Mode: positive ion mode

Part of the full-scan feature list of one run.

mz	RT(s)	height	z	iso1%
613.545	249	9.6e4	-	-
745.057	249	9.3e4	1	64
617.559	249	9.1e4	-	-
620.217	249	8.8e4	2	94
737.046	249	8.0e4	-	-
623.720	250	2.6e5	1	59
623.063	250	1.8e5	-	-
622.890	250	1.4e5	3	82
624.065	250	1.3e5	-	-
624.382	250	9.5e4	3	163
624.219	250	9.1e4	-	-
743.865	250	9.0e4	-	-
624.882	250	9.0e4	3	87
744.071	250	8.8e4	-	-
632.218	250	8.6e4	-	-
620.881	250	8.5e4	1	48
622.724	250	8.5e4	-	-
630.233	250	1.4e5	3	71
623.554	250	1.4e5	-	-
630.891	250	1.1e5	3	177
628.221	250	1.0e5	-	-
744.855	250	9.2e4	1	55
753.664	250	9.0e4	-	-
630.070	250	8.7e4	3	133
762.670	250	8.7e4	-	-
634.729	250	8.4e4	-	-
753.868	250	8.2e4	-	-
752.873	250	8.1e4	-	-
627.566	250	8.1e4	-	-
635.388	250	7.6e4	3	88
638.397	250	1.9e5	3	59
631.056	250	1.7e5	-	-
637.571	250	1.4e5	2	53
639.225	250	1.3e5	-	-
638.230	250	1.3e5	3	122
637.736	250	1.2e5	3	61
645.734	251	1.5e5	-	-
645.566	251	9.4e4	3	121
646.077	251	8.7e4	-	-
644.906	251	8.6e4	3	81
652.907	251	7.8e4	3	168
653.074	251	1.4e5	-	-
652.244	251	9.5e4	3	83
659.586	251	8.9e4	2	53
568.640	251	8.6e4	-	-
653.901	251	7.7e4	-	-
653.404	251	7.7e4	3	100
569.350	251	7.4e4	-	-
660.406	251	1.1e5	3	75
667.746	251	1.0e5	3	68
575.785	251	9.0e4	-	-
568.785	251	8.7e4	-	-
667.091	251	8.6e4	-	-
661.238	251	8.6e4	2	42
575.638	252	9.3e4	-	-
574.934	252	8.0e4	-	-
675.247	252	7.9e4	2	62
675.084	252	8.3e4	3	64
587.649	252	8.2e4	-	-
593.946	252	7.6e4	1	36
246.244	256	1.2e5	1	12
435.167	257	1.6e5	1	15
187.126	257	9.0e4	1	9
261.110	264	8.3e4	1	11
214.920	271	9.1e5	1	4
84.960	271	7.6e5	-	-
232.930	271	9.5e4	-	-
158.154	280	9.9e4	1	8
529.384	288	1.3e5	1	23
274.273	294	5.1e5	1	13
290.269	297	9.0e4	1	15
616.177	299	2.6e5	1	31
214.919	301	8.9e5	1	4
84.960	301	7.6e5	-	-
200.237	304	7.8e4	1	13
242.285	307	2.0e5	1	13
125.987	325	1.6e5	-	-
459.245	327	8.0e5	1	19
475.221	327	1.8e5	1	18
214.919	331	8.0e5	1	4
84.960	331	6.7e5	-	-
186.924	331	1.6e5	-	-
232.930	331	8.2e4	-	-
354.284	337	9.6e4	1	15
337.105	338	1.2e5	1	16
468.309	338	9.9e4	1	18
282.281	343	4.0e5	1	15
289.143	345	8.1e4	1	13
289.139	345	8.1e4	1	13
452.278	347	2.8e5	1	18
494.325	348	5.0e5	1	18
266.638	348	8.3e4	2	24
372.309	349	1.6e5	1	18
299.220	351	1.9e5	1	13
520.340	354	1.1e5	1	22
482.321	357	9.0e4	1	20
568.339	359	9.5e4	1	27
478.294	360	4.7e5	1	19
502.293	360	9.2e4	1	22
214.919	361	8.9e5	1	3
84.960	361	8.1e5	-	-
520.341	361	1.9e6	1	19
542.319	361	3.4e5	1	22
544.338	361	2.9e5	1	23
104.107	361	1.0e5	1	5
520.570	361	7.8e4	1	12
448.344	366	7.5e4	1	23
424.342	367	1.8e5	1	21
454.291	369	1.5e5	1	17
313.273	369	1.0e5	1	17
518.322	370	2.8e5	1	18
496.339	370	1.3e6	1	17
267.648	370	1.6e5	2	22
435.286	372	7.5e4	-	-
269.210	376	1.1e5	1	11
546.353	376	7.8e4	1	23
492.240	377	1.7e5	1	14
454.295	377	3.1e6	1	21
436.282	377	3.4e5	1	17
476.274	377	3.2e5	1	15
246.626	377	2.4e5	-	-
708.487	377	1.6e5	1	32
454.509	377	1.6e5	1	14
449.198	377	1.2e5	1	15
473.269	377	9.9e4	2	42
494.291	378	2.5e5	2	45
664.462	378	2.2e5	1	29
496.346	379	6.3e6	-	-
497.343	379	3.3e6	1	16
496.567	379	7.6e5	1	21
496.741	379	3.5e5	1	30
991.667	379	2.9e5	1	45
496.854	379	2.6e5	-	-
478.330	379	1.5e5	1	20
497.854	379	1.5e5	-	-
497.963	379	1.1e5	-	-
599.439	379	1.0e5	1	24
518.322	379	2.0e6	1	19
267.648	379	1.3e6	2	21
515.314	379	5.8e5	2	48
580.292	379	2.0e5	-	-
534.292	379	1.4e5	1	18
762.975	379	9.7e4	2	81
459.249	379	8.5e4	1	16
518.555	379	7.9e4	1	4
620.435	379	3.3e5	1	25
480.310	379	2.6e5	1	18
339.291	379	1.5e5	1	17
576.409	380	4.6e5	1	23
581.367	380	8.3e4	1	24
522.355	381	3.7e5	1	18
104.107	381	1.0e5	1	5
532.386	381	4.5e5	1	21
537.339	381	1.1e5	1	23
400.345	382	1.3e6	1	18
488.357	382	3.0e5	1	19
493.312	382	1.9e5	1	20
449.289	382	1.8e5	1	19
444.332	383	1.4e5	1	20
405.261	383	2.0e5	1	15
361.235	383	1.2e5	1	17
125.987	383	9.2e4	1	3
259.634	386	3.3e5	2	20
475.212	386	2.8e5	-	-
518.257	386	2.4e5	1	16
499.284	386	2.2e5	2	43
480.817	386	7.4e4	-	-
502.292	387	5.7e5	1	17
462.298	387	3.9e5	1	18
339.291	387	3.3e5	1	18
480.530	387	3.0e5	1	20
480.705	387	1.1e5	1	28
997.554	387	9.5e4	1	44
480.310	387	4.1e6	1	37
520.305	387	1.1e5	2	50
544.337	388	9.8e5	1	20
478.276	388	1.6e5	2	42
426.359	388	1.1e6	1	21
280.657	388	3.1e5	2	24
522.358	388	4.8e6	1	46
522.589	388	3.7e5	1	18
522.771	388	1.2e5	1	35
522.883	388	8.9e4	-	-
499.799	388	8.1e4	1	8
438.301	389	5.1e6	1	37
438.511	389	4.6e5	1	20
438.678	389	1.6e5	1	46
266.284	389	1.1e5	1	16
438.781	389	1.1e5	-	-
460.281	389	4.7e5	1	15
482.360	389	3.9e5	1	19
238.627	389	2.8e5	2	20
433.202	389	1.9e5	1	16
457.270	389	1.6e5	2	44
476.247	389	1.6e5	1	15
214.919	391	9.1e5	-	-
84.960	391	7.4e5	-	-
502.304	391	7.5e4	-	-
383.206	393	2.9e5	1	14
486.293	397	1.3e5	1	19
